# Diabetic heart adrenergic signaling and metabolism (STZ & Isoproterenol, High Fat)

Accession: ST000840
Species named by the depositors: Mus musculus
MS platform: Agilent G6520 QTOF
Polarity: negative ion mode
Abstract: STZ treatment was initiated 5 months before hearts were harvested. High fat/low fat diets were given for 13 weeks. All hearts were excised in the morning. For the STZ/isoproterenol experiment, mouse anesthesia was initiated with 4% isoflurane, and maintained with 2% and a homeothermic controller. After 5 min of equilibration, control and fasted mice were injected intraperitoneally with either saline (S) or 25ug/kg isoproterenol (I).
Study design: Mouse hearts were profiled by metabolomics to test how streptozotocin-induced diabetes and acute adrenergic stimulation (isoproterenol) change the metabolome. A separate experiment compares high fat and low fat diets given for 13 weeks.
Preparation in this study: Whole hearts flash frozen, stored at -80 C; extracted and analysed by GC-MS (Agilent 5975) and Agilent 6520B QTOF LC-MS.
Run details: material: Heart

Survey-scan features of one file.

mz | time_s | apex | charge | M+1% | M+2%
409.162 | 1633 | 7.2e2 | - | - | -
358.882 | 1633 | 6.9e2 | - | - | -
297.827 | 1634 | 8.6e2 | - | - | -
1005.010 | 1634 | 7.5e2 | - | - | -
594.968 | 1635 | 8.0e2 | - | - | -
504.296 | 1635 | 6.9e2 | - | - | -
530.969 | 1636 | 1.3e3 | - | - | -
462.278 | 1636 | 1.0e3 | - | - | -
565.330 | 1636 | 8.2e2 | - | - | -
593.134 | 1637 | 9.7e2 | 1 | 58 | -
361.194 | 1637 | 9.4e2 | - | - | -
289.916 | 1637 | 8.1e2 | - | - | -
565.318 | 1638 | 8.8e2 | - | - | -
230.918 | 1638 | 7.6e2 | - | - | -
321.206 | 1638 | 6.9e2 | - | - | -
569.096 | 1639 | 1.4e3 | - | - | -
517.136 | 1639 | 1.4e3 | 1 | 35 | -
428.144 | 1639 | 1.0e3 | - | - | -
418.247 | 1639 | 9.5e2 | - | - | -
291.105 | 1639 | 7.3e2 | - | - | -
233.048 | 1640 | 1.5e3 | - | - | -
517.284 | 1640 | 9.8e2 | - | - | -
545.105 | 1641 | 1.5e3 | 1 | 41 | -
309.178 | 1641 | 1.4e3 | - | - | -
569.103 | 1641 | 1.1e3 | 1 | 57 | -
459.302 | 1641 | 8.9e2 | - | - | -
587.107 | 1641 | 8.2e2 | - | - | -
580.968 | 1641 | 6.9e2 | - | - | -
463.119 | 1642 | 1.5e3 | - | - | -
579.080 | 1642 | 1.3e3 | 1 | 51 | 71
297.157 | 1642 | 1.3e3 | - | - | -
727.364 | 1642 | 1.0e3 | - | - | -
603.964 | 1642 | 9.7e2 | - | - | -
539.147 | 1642 | 8.5e2 | 1 | 46 | -
644.968 | 1642 | 7.5e2 | - | - | -
309.174 | 1643 | 1.4e3 | - | - | -
595.128 | 1643 | 7.7e2 | - | - | -
513.291 | 1643 | 6.9e2 | - | - | -
279.166 | 1644 | 1.3e3 | - | - | -
491.283 | 1644 | 8.3e2 | - | - | -
